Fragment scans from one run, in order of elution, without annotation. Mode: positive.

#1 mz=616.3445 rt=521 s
m/z: 616.345; 614.449; 583.307; 558.014; 540.009; 500.295; 477.993; 475.991; 457.987; 455.992; 413.976; 393.972; 349.964; 331.957; 133.089
Height: 100; 10; 10; 18; 76; 10; 38; 32; 9; 24; 11; 21; 9; 13; 16

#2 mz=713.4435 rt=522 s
m/z: 713.448; 711.555; 711.498; 711.438; 711.404; 710.587; 710.518; 694.575; 501.257; 255.212; 204.037; 203.035; 171.117
Height: 100; 4; 4; 6; 4; 5; 5; 4; 4; 3; 6; 9; 3

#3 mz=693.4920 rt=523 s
m/z: 693.492; 691.501; 690.920; 690.425; 689.918; 535.460; 277.216; 269.280; 268.275; 233.188; 227.257; 226.255; 133.087; 121.100
Height: 100; 6; 15; 12; 5; 4; 7; 10; 49; 9; 8; 46; 5; 4

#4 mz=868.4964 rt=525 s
m/z: 868.498; 866.567; 866.019; 865.584; 865.474; 864.570; 845.525; 837.007; 824.980; 801.497; 757.473; 626.894; 277.219; 233.192; 177.111; 165.094; 144.080; 133.086; 121.067
Height: 100; 9; 4; 11; 2; 2; 3; 3; 2; 4; 3; 2; 3; 5; 2; 2; 2; 4; 2

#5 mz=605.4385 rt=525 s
m/z: 605.439; 603.880; 603.371; 602.874; 602.369; 586.673; 503.310; 277.217; 254.214; 233.190
Height: 100; 3; 6; 14; 15; 3; 3; 5; 3; 3

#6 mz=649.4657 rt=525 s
m/z: 649.462; 647.394; 646.902; 646.397; 447.273; 277.218; 268.277; 233.189; 226.253
Height: 100; 13; 23; 49; 6; 10; 8; 5; 18

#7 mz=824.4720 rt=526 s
m/z: 824.471; 822.555; 822.488; 821.997; 821.555; 821.455; 802.497; 801.497; 792.971; 792.481; 758.479; 757.476; 714.458; 713.441; 669.422; 451.235; 407.208; 321.243; 277.217; 233.190; 177.116; 175.099; 165.091; 147.083; 133.088; 121.066; 117.092; 89.059
Height: 100; 3; 4; 2; 4; 1; 1; 2; 1; 2; 1; 1; 1; 2; 1; 1; 1; 1; 3; 5; 1; 1; 1; 1; 1; 1; 1; 1

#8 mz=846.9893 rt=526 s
m/z: 846.986; 845.040; 844.519; 844.004; 843.540; 815.494; 814.485; 811.547; 808.005; 803.460; 802.956; 802.467; 758.455; 581.367; 451.233; 277.220; 233.190; 165.091; 149.098; 147.083; 133.090; 117.094; 89.061
Height: 100; 5; 6; 2; 2; 2; 4; 5; 2; 3; 4; 3; 2; 3; 2; 2; 6; 2; 2; 2; 3; 2; 2

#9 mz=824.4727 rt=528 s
m/z: 824.473; 822.554; 822.501; 821.986; 821.550; 802.498; 801.492; 793.468; 792.992; 792.479; 781.448; 780.944; 780.446; 758.480; 757.459; 713.459; 451.236; 437.333; 407.201; 357.281; 331.181; 277.217; 234.192; 233.190; 193.127; 177.114; 165.093; 89.061
Height: 100; 3; 3; 5; 5; 1; 3; 2; 2; 3; 1; 2; 2; 1; 1; 1; 1; 1; 2; 2; 1; 4; 1; 5; 1; 2; 1; 1

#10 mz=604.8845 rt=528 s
m/z: 604.884; 603.370; 602.870; 602.512; 602.373; 601.880; 575.282; 548.262; 547.272; 545.337; 505.236; 502.818; 460.224; 277.219; 233.189; 147.084; 133.088; 89.061
Height: 100; 19; 16; 6; 15; 8; 6; 12; 53; 6; 5; 5; 6; 12; 7; 5; 7; 6

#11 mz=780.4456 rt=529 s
m/z: 780.446; 778.468; 777.967; 777.522; 758.475; 757.468; 749.469; 748.965; 748.460; 714.451; 713.446; 670.423; 669.418; 625.390; 451.233; 407.205; 363.179; 278.223; 277.217; 234.196; 233.191; 165.091; 149.096; 147.082; 133.089; 121.066; 89.062
Height: 100; 3; 3; 1; 1; 3; 1; 1; 1; 1; 2; 1; 1; 1; 1; 1; 1; 1; 3; 1; 4; 1; 1; 1; 1; 1; 1

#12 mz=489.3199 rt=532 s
m/z: 489.317; 487.353; 486.352; 474.323; 473.330; 472.324; 429.301; 208.043
Height: 23; 6; 11; 7; 30; 100; 9; 15

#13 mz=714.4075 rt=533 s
m/z: 714.407; 712.424; 711.926; 695.576; 695.430; 694.577; 683.429; 682.928; 682.426; 670.423; 669.418; 625.392; 581.364; 451.234; 407.204; 277.216; 234.195; 233.192; 165.092; 147.081; 133.087; 121.066
Height: 100; 1; 1; 1; 1; 1; 1; 1; 1; 1; 3; 1; 1; 1; 1; 2; 1; 4; 1; 1; 1; 1

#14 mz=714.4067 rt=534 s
m/z: 714.407; 712.430; 711.927; 695.583; 695.432; 694.578; 683.429; 682.927; 682.427; 670.417; 669.417; 651.414; 626.395; 625.392; 581.364; 537.341; 451.229; 407.206; 278.221; 277.217; 233.191; 165.092; 147.082; 121.066
Height: 100; 1; 1; 1; 1; 1; 1; 1; 1; 1; 3; 1; 1; 1; 1; 1; 1; 1; 1; 2; 3; 1; 1; 1

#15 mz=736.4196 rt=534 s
m/z: 736.420; 734.445; 733.934; 733.502; 714.450; 713.446; 704.939; 704.436; 695.438; 693.390; 692.392; 670.418; 669.421; 625.391; 581.367; 451.229; 407.206; 363.179; 278.220; 277.217; 268.275; 233.190; 226.256; 165.094; 147.082; 133.086; 121.066; 89.062
Height: 100; 1; 1; 1; 1; 2; 1; 1; 1; 1; 1; 1; 2; 2; 1; 1; 1; 1; 1; 3; 1; 4; 1; 1; 1; 1; 1; 1

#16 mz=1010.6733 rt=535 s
m/z: 1010.674; 1007.651; 1006.655; 990.702; 989.696; 298.240; 255.215; 254.213
Height: 100; 1; 1; 1; 1; 1; 1; 2

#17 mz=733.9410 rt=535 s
m/z: 733.935; 714.447; 713.440; 704.936; 704.432; 693.893; 693.398; 692.896; 692.393; 670.423; 669.415; 625.393; 518.240; 517.235; 493.318; 451.232; 407.204; 278.217; 277.218; 234.195; 233.193; 177.114; 165.092; 147.081; 135.081; 133.088; 121.065; 89.061
Height: 22; 15; 35; 12; 12; 23; 50; 95; 100; 17; 23; 10; 20; 30; 10; 13; 11; 10; 69; 21; 91; 13; 30; 18; 12; 37; 19; 12

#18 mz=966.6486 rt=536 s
m/z: 966.648; 963.624; 962.629; 945.670; 298.242; 255.215; 254.212
Height: 100; 1; 1; 1; 1; 1; 2

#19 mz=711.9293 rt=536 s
m/z: 711.932; 696.580; 695.581; 694.575; 682.924; 682.419; 671.879; 671.377; 670.886; 670.379; 669.418; 625.394; 580.158; 579.160; 578.153; 378.138; 377.137; 376.128; 282.291; 277.217; 240.274; 240.005; 234.195; 233.192; 225.015; 163.115; 147.082; 121.067
Height: 16; 16; 57; 87; 16; 40; 12; 20; 33; 61; 37; 19; 11; 53; 100; 13; 66; 20; 18; 37; 13; 18; 13; 46; 28; 12; 19; 16

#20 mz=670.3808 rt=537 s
m/z: 670.381; 668.401; 667.904; 651.410; 638.903; 638.398; 626.394; 625.393; 607.380; 581.366; 563.355; 538.346; 537.341; 493.314; 451.230; 449.289; 407.202; 278.221; 277.217; 271.152; 234.196; 233.191; 165.091; 147.082; 121.066
Height: 100; 1; 1; 1; 1; 1; 1; 3; 1; 2; 1; 1; 2; 1; 1; 1; 1; 1; 2; 1; 1; 3; 1; 1; 1

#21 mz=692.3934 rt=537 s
m/z: 692.393; 690.410; 689.910; 670.423; 669.416; 661.412; 660.909; 660.404; 648.370; 625.392; 607.385; 581.369; 537.343; 407.204; 363.177; 278.220; 277.216; 234.193; 233.191; 215.035; 204.038; 203.035; 165.094; 153.129; 147.081; 135.118; 133.088; 121.067
Height: 100; 1; 1; 1; 4; 1; 2; 1; 1; 2; 1; 1; 1; 1; 1; 1; 3; 1; 3; 1; 2; 20; 1; 2; 1; 2; 1; 1

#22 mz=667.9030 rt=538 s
m/z: 667.896; 651.409; 638.901; 638.398; 626.396; 625.391; 607.378; 582.377; 581.367; 563.355; 538.345; 537.342; 493.314; 451.229; 449.291; 407.205; 282.293; 278.221; 277.217; 240.270; 234.195; 233.192; 165.092; 149.097; 147.082; 133.087; 121.067; 89.062
Height: 12; 20; 34; 42; 26; 77; 15; 15; 45; 15; 12; 43; 28; 16; 12; 17; 24; 14; 60; 44; 15; 100; 19; 11; 28; 13; 32; 12

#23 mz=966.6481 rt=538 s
m/z: 966.648; 964.621; 963.617; 962.617; 946.669; 945.663; 670.381; 648.862; 648.370; 299.242; 255.215; 254.213
Height: 100; 1; 1; 1; 1; 1; 1; 1; 1; 1; 1; 2

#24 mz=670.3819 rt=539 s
m/z: 670.380; 668.406; 651.400; 639.399; 638.897; 638.395; 626.392; 625.392; 607.379; 599.430; 582.366; 581.369; 563.355; 537.343; 493.315; 451.232; 407.206; 277.218; 271.153; 259.212; 234.196; 233.192; 165.092; 149.097; 147.081; 133.088; 121.066; 89.062
Height: 100; 1; 1; 1; 1; 2; 1; 3; 1; 1; 1; 1; 1; 1; 1; 1; 1; 2; 1; 1; 1; 4; 1; 1; 1; 1; 2; 1

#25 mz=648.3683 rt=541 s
m/z: 648.368; 626.403; 625.395; 617.385; 616.889; 616.378; 607.378; 582.365; 581.366; 538.347; 537.339; 519.333; 493.315; 449.289; 308.307; 277.217; 271.154; 266.286; 234.192; 233.191; 165.092; 149.098; 147.083; 133.087; 121.066; 89.060
Height: 100; 2; 4; 1; 1; 1; 1; 1; 2; 1; 2; 1; 2; 1; 2; 3; 1; 2; 1; 4; 1; 1; 1; 1; 1; 1

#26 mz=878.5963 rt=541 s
m/z: 878.595; 255.214; 254.213
Height: 100; 1; 1

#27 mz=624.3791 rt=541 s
m/z: 622.029; 558.016; 540.007; 477.989
Height: 100; 3; 11; 4

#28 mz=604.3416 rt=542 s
m/z: 604.341; 582.374; 581.364; 572.863; 572.366; 563.353; 538.346; 537.339; 519.332; 494.321; 493.314; 450.295; 449.288; 431.279; 363.177; 277.217; 234.195; 233.191; 165.093; 147.082; 133.087; 121.066; 89.062
Height: 100; 1; 4; 1; 1; 1; 1; 3; 1; 1; 3; 1; 2; 1; 1; 1; 1; 4; 1; 1; 1; 1; 1

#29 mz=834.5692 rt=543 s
m/z: 834.570; 255.215; 254.213
Height: 100; 1; 1

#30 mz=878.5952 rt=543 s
m/z: 878.597; 875.567; 604.335; 405.265; 255.215; 254.214
Height: 100; 1; 1; 1; 1; 1

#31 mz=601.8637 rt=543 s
m/z: 582.370; 581.368; 572.356; 563.360; 557.290; 548.274; 538.346; 537.342; 519.330; 494.312; 493.315; 475.307; 471.268; 451.241; 450.298; 449.289; 407.204; 278.222; 277.219; 271.155; 234.196; 233.191; 165.095; 149.097; 147.081; 133.087; 121.066; 89.061
Height: 30; 100; 36; 24; 11; 19; 32; 85; 19; 18; 64; 13; 11; 11; 15; 43; 13; 16; 40; 12; 13; 90; 14; 20; 15; 15; 24; 14

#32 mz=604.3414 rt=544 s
m/z: 604.342; 582.367; 581.366; 572.864; 572.356; 563.355; 538.346; 537.339; 519.332; 494.314; 493.313; 451.230; 449.288; 407.204; 405.265; 277.218; 271.154; 233.192; 147.081; 121.066
Height: 100; 1; 4; 1; 1; 1; 1; 4; 1; 1; 2; 1; 2; 1; 1; 2; 1; 3; 1; 1

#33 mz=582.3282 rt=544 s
m/z: 582.329; 563.357; 550.344; 538.343; 537.340; 519.334; 494.320; 493.314; 475.303; 450.296; 449.289; 407.206; 405.262; 277.216; 233.192; 228.151; 165.094; 164.921; 149.097; 147.081; 121.066
Height: 100; 1; 1; 1; 4; 1; 1; 3; 1; 1; 2; 1; 1; 1; 2; 1; 1; 1; 1; 1; 1

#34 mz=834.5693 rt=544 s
m/z: 834.569; 361.235; 255.213; 254.212
Height: 100; 1; 1; 1

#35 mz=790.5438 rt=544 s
m/z: 790.544; 254.212
Height: 100; 1

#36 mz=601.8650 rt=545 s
m/z: 599.456; 598.441; 582.373; 581.365; 572.356; 564.371; 563.358; 548.279; 537.338; 519.333; 494.309; 493.319; 450.299; 449.286; 407.213; 315.197; 277.217; 271.146; 233.191; 227.127; 195.920; 165.091; 149.094; 147.083; 133.090; 131.072; 121.066; 89.062
Height: 30; 23; 38; 100; 23; 11; 32; 16; 66; 20; 20; 52; 11; 46; 11; 12; 50; 13; 46; 14; 20; 23; 13; 23; 15; 15; 33; 12

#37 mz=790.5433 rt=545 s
m/z: 790.543; 254.212
Height: 100; 1

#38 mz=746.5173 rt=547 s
m/z: 746.517; 493.314
Height: 100; 1

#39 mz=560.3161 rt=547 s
m/z: 560.315; 558.419; 557.410; 557.350; 538.351; 537.335; 494.312; 493.315; 475.297; 450.295; 449.289; 425.214; 277.217; 234.192; 233.189; 171.062; 165.094; 147.082; 133.088
Height: 100; 3; 3; 1; 2; 6; 2; 5; 2; 1; 3; 1; 2; 1; 3; 1; 1; 1; 1

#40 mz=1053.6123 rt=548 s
m/z: 1053.614; 1050.656; 1049.662; 989.648; 581.367; 493.315; 277.219; 233.190
Height: 100; 1; 1; 1; 1; 1; 1; 1

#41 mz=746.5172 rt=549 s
m/z: 746.517
Height: 100

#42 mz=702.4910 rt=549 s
m/z: 702.491; 449.289; 320.295
Height: 100; 1; 1

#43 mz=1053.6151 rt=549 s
m/z: 1053.614; 1051.663; 1050.656; 1049.671; 989.652; 965.557; 493.311; 278.219; 277.220; 234.191
Height: 100; 1; 1; 1; 1; 1; 1; 1; 1; 1

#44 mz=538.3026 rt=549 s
m/z: 538.308; 519.334; 493.313; 479.507; 450.290; 449.283; 299.303; 282.279; 281.304; 142.940; 142.060; 142.029
Height: 100; 11; 8; 6; 8; 6; 8; 23; 9; 16; 7; 13

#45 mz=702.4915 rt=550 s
m/z: 702.492; 449.290; 320.296
Height: 100; 1; 1

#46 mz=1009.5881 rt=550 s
m/z: 1009.589; 1007.632; 1006.635; 1005.646; 581.374; 537.339; 493.318; 449.295; 277.217; 233.190
Height: 100; 1; 1; 1; 1; 1; 1; 1; 1; 1

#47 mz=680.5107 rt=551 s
m/z: 680.505; 678.576; 678.535; 678.505; 677.524; 677.387; 568.385; 539.528; 538.517; 537.545; 536.539; 499.340; 498.343; 386.220; 298.238; 296.304; 277.218; 255.215; 254.288; 254.212; 233.189; 164.918; 142.941; 133.086; 95.087
Height: 8; 5; 6; 5; 6; 5; 5; 12; 33; 9; 9; 10; 31; 6; 20; 5; 5; 23; 4; 100; 4; 5; 27; 3; 4

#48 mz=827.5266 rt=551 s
m/z: 827.527; 825.538; 566.554; 268.276; 226.258; 222.879
Height: 100; 1; 1; 2; 2; 1

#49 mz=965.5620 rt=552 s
m/z: 965.563; 962.604; 961.607; 901.603; 581.371; 537.348; 493.319; 277.219; 233.193
Height: 100; 1; 1; 1; 1; 1; 1; 1; 1

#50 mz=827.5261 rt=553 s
m/z: 827.527; 825.546; 566.555; 546.481; 493.315; 326.822; 269.278; 268.278; 226.255; 222.882; 164.923
Height: 100; 2; 2; 1; 1; 2; 1; 2; 2; 1; 1

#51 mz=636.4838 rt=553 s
m/z: 636.475; 634.409; 634.143; 633.376; 633.148; 525.356; 524.357; 455.320; 454.317; 343.194; 342.191; 298.240; 277.222; 255.217; 254.213; 233.193; 226.219; 222.882; 173.081; 164.922; 121.067
Height: 5; 4; 5; 3; 3; 3; 6; 13; 41; 5; 14; 26; 4; 18; 100; 8; 5; 4; 3; 9; 4

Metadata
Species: Homo sapiens
Mass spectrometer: maXis
Preparation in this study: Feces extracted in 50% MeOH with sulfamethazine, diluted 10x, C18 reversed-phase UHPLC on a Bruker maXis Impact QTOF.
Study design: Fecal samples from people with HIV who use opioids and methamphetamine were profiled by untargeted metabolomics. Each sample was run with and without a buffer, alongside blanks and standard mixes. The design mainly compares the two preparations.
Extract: 50% methanol
Clinical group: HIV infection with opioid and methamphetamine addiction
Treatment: with buffer
Material: feces
Method: C18 RP-UHPLC, Bruker maXis Impact
Data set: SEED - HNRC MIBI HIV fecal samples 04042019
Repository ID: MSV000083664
